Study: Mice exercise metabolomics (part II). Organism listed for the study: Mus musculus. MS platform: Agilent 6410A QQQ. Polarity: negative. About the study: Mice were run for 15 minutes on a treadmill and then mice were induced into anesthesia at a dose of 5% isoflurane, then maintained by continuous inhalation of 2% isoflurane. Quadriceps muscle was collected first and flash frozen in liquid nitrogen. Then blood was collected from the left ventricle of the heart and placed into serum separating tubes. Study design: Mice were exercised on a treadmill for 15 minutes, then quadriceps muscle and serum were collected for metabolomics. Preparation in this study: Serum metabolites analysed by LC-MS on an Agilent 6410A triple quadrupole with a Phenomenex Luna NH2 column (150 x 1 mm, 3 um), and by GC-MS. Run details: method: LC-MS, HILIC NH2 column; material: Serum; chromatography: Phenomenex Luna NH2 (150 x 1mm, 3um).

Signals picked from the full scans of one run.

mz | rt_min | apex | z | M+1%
218.105 | 10.35 | 6.6e4 | 1 | 11
254.080 | 10.35 | 5.3e3 | - | -
128.036 | 10.50 | 1.4e4 | - | -
247.043 | 10.63 | 6.5e3 | - | -
146.047 | 10.73 | 5.9e3 | - | -
59.015 | 10.87 | 5.8e3 | - | -
141.018 | 10.88 | 2.2e4 | - | -
341.017 | 10.97 | 1.1e4 | - | -
589.105 | 11.02 | 7.8e3 | - | -
283.059 | 11.03 | 5.8e4 | 1 | 13
154.063 | 11.03 | 2.0e4 | 1 | 12
721.277 | 11.03 | 1.9e4 | 1 | 35
181.110 | 11.03 | 1.7e4 | 1 | 13
305.041 | 11.03 | 8.0e3 | 1 | 14
591.103 | 11.03 | 5.2e3 | 1 | 24
225.101 | 11.05 | 6.7e5 | 1 | 10
473.188 | 11.05 | 9.5e4 | 1 | 23
451.206 | 11.05 | 2.4e4 | 1 | 24
531.147 | 11.05 | 2.3e4 | 1 | 22
969.365 | 11.05 | 5.0e3 | 1 | 51
247.081 | 11.07 | 2.5e4 | 1 | 15
307.103 | 11.07 | 1.4e4 | 1 | 16
779.235 | 11.07 | 9.2e3 | 1 | 32
343.015 | 11.12 | 7.8e3 | - | -
247.042 | 11.45 | 7.0e3 | - | -
135.031 | 11.55 | 9.3e3 | 1 | 6
203.105 | 11.71 | 6.2e3 | 1 | 11
245.044 | 11.83 | 5.6e3 | - | -
697.490 | 11.90 | 5.0e3 | 1 | 40
286.062 | 12.06 | 5.3e3 | 1 | 16
966.001 | 12.10 | 8.2e3 | - | -
673.481 | 12.18 | 4.8e3 | 1 | 42
151.028 | 12.20 | 4.7e4 | - | -
669.458 | 12.20 | 1.4e4 | 1 | 46
145.099 | 12.20 | 5.3e3 | - | -
249.038 | 12.36 | 5.9e3 | - | -
655.443 | 12.36 | 5.4e3 | 1 | 41
290.090 | 12.40 | 6.7e3 | - | -
195.052 | 12.41 | 8.3e3 | 1 | 11
197.809 | 12.53 | 4.4e3 | - | -
249.040 | 12.61 | 6.1e3 | 1 | 16
247.043 | 12.70 | 1.5e4 | - | -
286.913 | 12.90 | 5.2e3 | - | -
197.809 | 12.95 | 4.6e3 | - | -
232.926 | 13.01 | 8.1e3 | - | -
208.936 | 13.06 | 9.6e3 | - | -
172.959 | 13.10 | 4.7e3 | - | -
132.032 | 13.20 | 7.4e4 | 1 | 5
167.022 | 13.26 | 2.0e4 | - | -
981.019 | 13.31 | 1.3e4 | - | -
146.047 | 13.35 | 2.6e5 | 1 | 6
128.036 | 13.35 | 2.7e4 | 1 | 6
168.028 | 13.35 | 9.4e3 | 1 | 7
331.055 | 13.35 | 8.5e3 | 1 | 15
204.005 | 13.35 | 8.4e3 | 1 | 6
315.082 | 13.35 | 8.1e3 | - | -
184.002 | 13.36 | 7.7e3 | 1 | 7
219.979 | 13.36 | 4.9e3 | - | -
540.055 | 13.53 | 1.9e4 | 1 | 22
662.102 | 13.53 | 8.3e3 | 1 | 25
980.016 | 13.55 | 5.9e4 | - | -
175.052 | 13.63 | 7.9e3 | - | -
996.011 | 13.71 | 5.5e3 | - | -
248.975 | 13.73 | 4.5e3 | - | -
247.043 | 13.75 | 1.2e4 | 1 | 14
621.337 | 14.06 | 5.2e3 | 1 | 34
966.001 | 14.60 | 6.9e3 | - | -
255.235 | 14.60 | 4.7e3 | - | -
175.046 | 14.66 | 8.5e3 | - | -
207.071 | 14.66 | 4.6e3 | 1 | 19
247.043 | 14.68 | 8.0e3 | - | -
236.864 | 14.70 | 6.7e3 | - | -
236.863 | 14.81 | 7.3e3 | - | -
255.235 | 14.83 | 4.9e3 | 1 | 20
154.920 | 14.88 | 5.5e3 | - | -
175.045 | 14.90 | 8.9e3 | - | -
247.043 | 15.03 | 7.5e3 | - | -
154.920 | 15.03 | 4.7e3 | - | -
344.036 | 15.20 | 5.3e4 | 1 | 13
417.967 | 15.20 | 1.0e4 | - | -
306.080 | 15.21 | 2.4e5 | 1 | 12
307.081 | 15.21 | 3.1e4 | - | -
272.093 | 15.21 | 9.5e3 | 1 | 14
328.062 | 15.21 | 6.9e3 | - | -
419.963 | 15.21 | 6.2e3 | 1 | 16
651.118 | 15.21 | 5.5e3 | 1 | 34
381.994 | 15.21 | 5.1e3 | 1 | 14
248.975 | 15.38 | 5.6e3 | - | -
431.231 | 15.45 | 1.6e4 | 1 | 26
417.216 | 15.45 | 8.8e3 | 1 | 18
403.200 | 15.48 | 4.6e3 | 1 | 24
249.038 | 15.70 | 4.9e3 | - | -
247.045 | 15.73 | 1.1e4 | 1 | 13
207.072 | 15.73 | 4.6e3 | - | -
172.960 | 15.86 | 6.0e3 | - | -
175.047 | 15.90 | 9.7e3 | 1 | 13
174.043 | 15.91 | 2.8e4 | - | -
145.055 | 15.96 | 5.8e3 | - | -
187.103 | 15.98 | 1.9e4 | - | -
613.146 | 16.00 | 5.6e3 | 1 | 28
600.118 | 16.05 | 8.3e3 | 1 | 24
135.039 | 16.05 | 6.0e3 | - | -
306.087 | 16.05 | 5.8e3 | - | -
133.025 | 16.08 | 1.2e5 | 1 | 4
137.038 | 16.08 | 5.0e4 | - | -
115.014 | 16.08 | 2.4e4 | - | -
119.029 | 16.10 | 1.2e4 | - | -
586.102 | 16.10 | 1.1e4 | 1 | 26
175.054 | 16.10 | 7.6e3 | - | -
71.024 | 16.10 | 4.7e3 | - | -
207.080 | 16.11 | 4.6e3 | 1 | 16
357.097 | 16.20 | 7.9e3 | - | -
96.978 | 16.20 | 7.2e3 | - | -
229.021 | 16.21 | 4.3e4 | - | -
606.079 | 16.21 | 1.0e4 | 1 | 22
302.953 | 16.21 | 5.9e3 | - | -
138.989 | 16.21 | 4.4e3 | - | -
265.047 | 16.30 | 1.6e4 | - | -
171.071 | 16.31 | 9.8e3 | 1 | 10
784.151 | 16.31 | 4.6e3 | 1 | 37
565.052 | 16.35 | 6.3e3 | 1 | 23
207.073 | 16.38 | 4.4e3 | - | -
134.918 | 16.40 | 8.7e3 | - | -
232.930 | 16.40 | 5.4e3 | - | -
322.049 | 16.43 | 2.1e4 | - | -
247.044 | 16.45 | 1.0e4 | 1 | 15
172.963 | 16.45 | 6.2e3 | - | -
207.076 | 16.45 | 4.6e3 | - | -
175.049 | 16.46 | 8.2e3 | - | -
323.031 | 16.55 | 6.0e4 | 1 | 11
396.969 | 16.56 | 5.3e3 | - | -
360.988 | 16.58 | 5.8e3 | 1 | 14
396.962 | 16.58 | 4.9e3 | - | -
361.077 | 16.61 | 4.3e4 | - | -
384.015 | 16.61 | 5.0e3 | - | -
346.058 | 16.63 | 5.9e4 | 1 | 13
419.989 | 16.63 | 5.2e3 | - | -
165.022 | 16.68 | 7.9e3 | 1 | 10
121.032 | 16.68 | 7.4e3 | 1 | 9
172.960 | 16.68 | 7.0e3 | - | -
208.937 | 16.75 | 5.1e3 | - | -
207.071 | 16.75 | 4.9e3 | - | -
1187.180 | 16.76 | 4.9e3 | - | -
1187.285 | 16.78 | 4.6e3 | - | -
1183.084 | 16.80 | 2.4e4 | - | -
1183.578 | 16.80 | 8.3e3 | - | -
1075.437 | 16.81 | 1.8e4 | - | -
1183.282 | 16.81 | 1.7e4 | - | -
1183.381 | 16.81 | 1.4e4 | - | -
1183.478 | 16.81 | 1.2e4 | - | -
1075.709 | 16.81 | 1.1e4 | - | -
1183.689 | 16.81 | 6.4e3 | - | -
1193.171 | 16.85 | 4.5e3 | - | -
234.914 | 16.91 | 6.4e3 | 1 | 11
170.904 | 16.93 | 4.7e3 | - | -
78.961 | 16.96 | 8.0e3 | - | -
134.927 | 16.96 | 5.1e3 | - | -
216.930 | 17.21 | 9.2e3 | - | -
504.768 | 17.21 | 4.5e3 | - | -
352.862 | 17.26 | 4.7e3 | - | -
176.938 | 17.31 | 4.3e4 | - | -
466.813 | 17.31 | 1.4e4 | - | -
368.836 | 17.33 | 1.0e4 | - | -
450.838 | 17.33 | 4.6e3 | - | -
96.971 | 17.35 | 1.6e4 | - | -
232.904 | 17.36 | 4.2e4 | - | -
428.856 | 17.36 | 1.6e4 | - | -
214.894 | 17.36 | 9.0e3 | - | -
602.745 | 17.36 | 5.9e3 | - | -
194.948 | 17.38 | 5.2e4 | 1 | 1
330.880 | 17.38 | 3.6e4 | - | -
174.949 | 17.38 | 2.4e4 | - | -
236.904 | 17.38 | 1.3e4 | - | -
700.721 | 17.38 | 6.0e3 | 1 | 5
564.789 | 17.43 | 1.3e4 | - | -
334.880 | 17.48 | 8.8e3 | - | -
254.915 | 17.53 | 1.1e4 | - | -
314.898 | 17.53 | 8.3e3 | - | -
234.909 | 17.53 | 7.1e3 | - | -
611.147 | 17.58 | 5.6e4 | 1 | 25
558.065 | 17.58 | 1.0e4 | 1 | 20
649.102 | 17.60 | 8.0e3 | 1 | 30
252.927 | 17.60 | 4.7e3 | - | -
362.054 | 17.63 | 5.8e4 | 1 | 13
194.909 | 17.63 | 8.6e3 | - | -
136.895 | 17.63 | 4.5e3 | 1 | 10
134.899 | 17.65 | 1.2e4 | - | -
400.010 | 17.65 | 5.3e3 | 1 | 13
601.325 | 17.66 | 1.0e4 | 1 | 35
587.309 | 17.66 | 7.1e3 | 1 | 33
573.293 | 17.66 | 4.4e3 | 1 | 31
232.925 | 17.73 | 9.9e3 | 1 | 18
286.915 | 17.73 | 6.0e3 | - | -
208.935 | 17.75 | 8.9e3 | - | -
247.042 | 17.75 | 7.9e3 | 1 | 14
286.912 | 17.75 | 5.9e3 | 1 | 16
174.949 | 17.75 | 5.6e3 | - | -
306.078 | 17.86 | 6.8e3 | 1 | 12
482.974 | 17.90 | 9.6e3 | 1 | 15
458.930 | 17.91 | 6.2e3 | 1 | 20
831.017 | 17.95 | 5.3e3 | - | -
446.021 | 17.96 | 4.4e3 | - | -
502.996 | 18.00 | 1.1e4 | 1 | 27
420.974 | 18.01 | 1.4e4 | 1 | 15
504.986 | 18.03 | 5.3e3 | 1 | 23
770.999 | 18.05 | 1.1e4 | 1 | 29
211.004 | 18.05 | 8.5e3 | - | -
558.066 | 18.05 | 7.6e3 | 1 | 21
384.998 | 18.06 | 7.6e4 | 1 | 13
445.018 | 18.06 | 2.9e4 | - | -
425.019 | 18.08 | 3.5e4 | 1 | 18
135.033 | 18.08 | 1.5e4 | 1 | 9
407.005 | 18.08 | 1.2e4 | 1 | 19
1119.045 | 18.10 | 1.6e4 | 1 | 40
369.023 | 18.10 | 1.5e4 | - | -
135.034 | 18.10 | 1.4e4 | - | -
1103.070 | 18.10 | 7.0e3 | 1 | 41
733.044 | 18.11 | 7.0e4 | 1 | 25
755.041 | 18.11 | 9.7e3 | 1 | 31
347.043 | 18.13 | 1.2e6 | 1 | 12
695.089 | 18.13 | 4.5e5 | 1 | 24
1043.134 | 18.13 | 1.0e5 | 1 | 37
1081.089 | 18.13 | 5.9e4 | 1 | 40
1065.115 | 18.13 | 1.3e4 | 1 | 35
267.076 | 18.13 | 9.1e3 | - | -
717.070 | 18.15 | 1.6e4 | 1 | 27
651.131 | 18.16 | 6.3e4 | 1 | 25
303.086 | 18.16 | 3.9e4 | 1 | 14
285.076 | 18.16 | 1.7e4 | 1 | 13
637.117 | 18.16 | 5.0e3 | 1 | 21
289.070 | 18.20 | 1.3e4 | 1 | 13
271.059 | 18.20 | 7.3e3 | - | -
405.000 | 18.20 | 5.3e3 | - | -
306.079 | 18.25 | 5.2e3 | 1 | 10
154.951 | 18.35 | 4.5e3 | - | -
247.046 | 18.36 | 8.0e3 | 1 | 16
175.045 | 18.40 | 8.5e3 | 1 | 17
232.928 | 18.46 | 1.3e4 | - | -
210.934 | 18.46 | 4.7e3 | - | -
208.937 | 18.48 | 1.0e4 | - | -
247.044 | 18.48 | 7.9e3 | - | -
286.916 | 18.48 | 7.8e3 | - | -
411.080 | 18.60 | 4.8e3 | - | -
191.024 | 18.63 | 3.1e5 | 1 | 7
197.043 | 18.63 | 5.0e4 | - | -
111.012 | 18.63 | 2.0e4 | 1 | 7
173.011 | 18.63 | 6.1e3 | - | -
116.029 | 18.63 | 5.5e3 | - | -
294.000 | 18.63 | 4.5e3 | - | -
191.022 | 18.65 | 2.9e5 | 1 | 7
294.997 | 18.66 | 1.7e4 | 1 | 15
207.072 | 18.76 | 4.9e3 | - | -
129.024 | 18.78 | 1.1e4 | 1 | 5
175.046 | 18.81 | 8.3e3 | - | -
247.045 | 18.90 | 7.2e3 | - | -
288.913 | 19.01 | 4.8e3 | - | -
172.961 | 19.05 | 1.2e4 | - | -
210.934 | 19.08 | 6.0e3 | - | -
208.938 | 19.13 | 1.2e4 | - | -
286.917 | 19.20 | 1.0e4 | - | -
175.048 | 19.21 | 7.9e3 | 1 | 15
247.045 | 19.21 | 7.1e3 | - | -
207.074 | 19.21 | 4.9e3 | 1 | 16
426.025 | 19.40 | 1.1e5 | 1 | 13
463.980 | 19.40 | 1.3e4 | 1 | 16
448.006 | 19.40 | 5.5e3 | - | -
175.046 | 19.75 | 8.4e3 | - | -
172.960 | 19.81 | 1.4e4 | - | -
210.934 | 19.81 | 7.5e3 | - | -
207.072 | 19.83 | 4.6e3 | 1 | 18
288.911 | 19.85 | 5.7e3 | - | -
980.017 | 19.86 | 5.3e4 | 1 | 23
955.972 | 19.86 | 1.9e4 | - | -
957.970 | 19.86 | 6.2e3 | - | -
805.987 | 19.88 | 5.4e3 | - | -
208.936 | 20.05 | 1.6e4 | - | -
288.916 | 20.10 | 5.6e3 | - | -
210.936 | 20.15 | 7.3e3 | - | -
232.929 | 20.23 | 2.1e4 | - | -
207.074 | 20.26 | 4.4e3 | - | -
175.046 | 20.50 | 8.6e3 | - | -
208.938 | 20.61 | 1.6e4 | - | -
210.934 | 20.63 | 7.7e3 | - | -
288.912 | 20.68 | 6.2e3 | - | -
286.914 | 20.70 | 1.3e4 | - | -
207.072 | 20.76 | 5.5e3 | - | -
172.961 | 20.81 | 1.5e4 | - | -
208.937 | 20.93 | 1.7e4 | - | -
210.933 | 20.95 | 7.1e3 | - | -
172.960 | 21.01 | 1.6e4 | - | -
232.927 | 21.05 | 2.2e4 | - | -
154.950 | 21.11 | 8.0e3 | - | -
288.912 | 21.11 | 6.3e3 | - | -
258.924 | 21.11 | 5.2e3 | - | -
286.914 | 21.13 | 1.3e4 | - | -
207.075 | 21.28 | 5.6e3 | 1 | 17
210.936 | 21.31 | 7.6e3 | - | -
288.914 | 21.35 | 6.0e3 | - | -
286.918 | 21.36 | 1.3e4 | - | -
154.953 | 21.36 | 8.6e3 | - | -
210.933 | 21.40 | 6.9e3 | - | -
232.927 | 21.48 | 2.1e4 | - | -
208.937 | 21.48 | 1.6e4 | - | -
154.949 | 21.48 | 8.8e3 | - | -
336.905 | 21.50 | 4.7e3 | - | -
232.931 | 21.51 | 2.1e4 | - | -
172.963 | 21.51 | 1.6e4 | - | -
208.940 | 21.56 | 1.6e4 | - | -
286.917 | 21.56 | 1.4e4 | - | -
175.049 | 21.63 | 8.7e3 | - | -
154.951 | 21.65 | 9.4e3 | - | -
286.914 | 21.73 | 1.2e4 | - | -
210.935 | 21.73 | 7.0e3 | - | -
208.938 | 21.78 | 1.5e4 | - | -
175.046 | 21.78 | 9.5e3 | - | -
288.912 | 21.83 | 5.6e3 | 1 | 20
286.916 | 22.00 | 1.2e4 | - | -
172.962 | 22.10 | 1.9e4 | - | -
288.914 | 22.11 | 5.5e3 | - | -
207.073 | 22.13 | 5.9e3 | - | -
175.047 | 22.20 | 1.0e4 | - | -
232.927 | 22.23 | 2.0e4 | - | -
258.924 | 22.28 | 6.4e3 | - | -
208.943 | 22.30 | 1.4e4 | - | -
258.929 | 22.30 | 6.3e3 | - | -
210.934 | 22.40 | 6.6e3 | - | -
336.906 | 22.48 | 6.0e3 | - | -
208.938 | 22.50 | 1.4e4 | 1 | 13
154.951 | 22.51 | 1.0e4 | - | -
207.077 | 22.58 | 5.4e3 | - | -
336.902 | 22.61 | 6.4e3 | - | -
208.938 | 22.63 | 1.3e4 | - | -
288.912 | 22.65 | 5.6e3 | - | -
258.924 | 22.66 | 7.3e3 | 1 | 19
232.928 | 22.73 | 2.0e4 | - | -
175.049 | 22.80 | 9.4e3 | - | -
232.931 | 22.83 | 2.0e4 | - | -
210.938 | 22.85 | 5.7e3 | - | -
154.951 | 22.86 | 1.0e4 | - | -
286.915 | 22.90 | 1.1e4 | - | -
175.046 | 22.93 | 1.0e4 | 1 | 14
172.961 | 22.95 | 2.1e4 | - | -
210.934 | 22.95 | 6.2e3 | - | -
288.912 | 23.05 | 5.1e3 | 1 | 19
286.915 | 23.16 | 1.1e4 | - | -
258.925 | 23.18 | 7.8e3 | - | -
208.938 | 23.21 | 1.4e4 | - | -
154.950 | 23.21 | 1.2e4 | - | -
207.073 | 23.21 | 6.4e3 | - | -
312.911 | 23.21 | 4.4e3 | - | -
175.047 | 23.23 | 1.0e4 | - | -
288.913 | 23.38 | 5.5e3 | - | -
154.950 | 23.41 | 1.2e4 | - | -
286.915 | 23.50 | 1.1e4 | - | -
336.902 | 23.60 | 7.0e3 | - | -
232.928 | 23.65 | 2.0e4 | - | -
286.917 | 23.65 | 1.1e4 | - | -
210.935 | 23.68 | 6.3e3 | 1 | 12
232.931 | 23.70 | 1.8e4 | - | -
336.905 | 23.71 | 6.7e3 | - | -
207.073 | 23.73 | 6.8e3 | - | -
172.963 | 23.76 | 2.3e4 | - | -
288.917 | 23.81 | 5.7e3 | - | -
258.926 | 23.83 | 8.1e3 | - | -
207.077 | 23.90 | 6.4e3 | - | -
154.953 | 23.91 | 1.2e4 | - | -
288.913 | 23.98 | 5.6e3 | - | -
208.938 | 24.01 | 1.4e4 | - | -
207.072 | 24.10 | 6.4e3 | - | -
286.914 | 24.13 | 1.1e4 | - | -
258.924 | 24.13 | 8.3e3 | 1 | 19
210.938 | 24.15 | 6.2e3 | - | -
154.950 | 24.18 | 1.2e4 | - | -
175.047 | 24.18 | 1.2e4 | - | -
172.961 | 24.21 | 2.3e4 | - | -
312.911 | 24.23 | 4.5e3 | - | -
232.927 | 24.25 | 2.0e4 | - | -
210.933 | 24.25 | 6.3e3 | - | -
208.940 | 24.35 | 1.4e4 | - | -
336.903 | 24.35 | 7.7e3 | 1 | 29
232.930 | 24.38 | 2.0e4 | - | -
210.936 | 24.50 | 6.8e3 | - | -
288.917 | 24.51 | 4.9e3 | - | -
154.953 | 24.56 | 1.3e4 | - | -
207.075 | 24.58 | 6.8e3 | 1 | 17
172.963 | 24.66 | 2.3e4 | - | -
288.916 | 24.68 | 5.4e3 | - | -
286.917 | 24.73 | 1.1e4 | - | -
175.048 | 24.75 | 1.2e4 | - | -
258.926 | 24.76 | 8.0e3 | - | -
208.938 | 24.91 | 1.4e4 | - | -
286.915 | 24.96 | 1.1e4 | - | -
258.925 | 24.98 | 8.4e3 | - | -
154.951 | 25.00 | 1.3e4 | 1 | 14
175.048 | 25.01 | 1.3e4 | - | -
172.961 | 25.03 | 2.3e4 | - | -
207.073 | 25.03 | 7.5e3 | - | -
232.929 | 25.08 | 2.0e4 | - | -
312.912 | 25.08 | 5.0e3 | - | -
175.046 | 25.13 | 1.2e4 | - | -
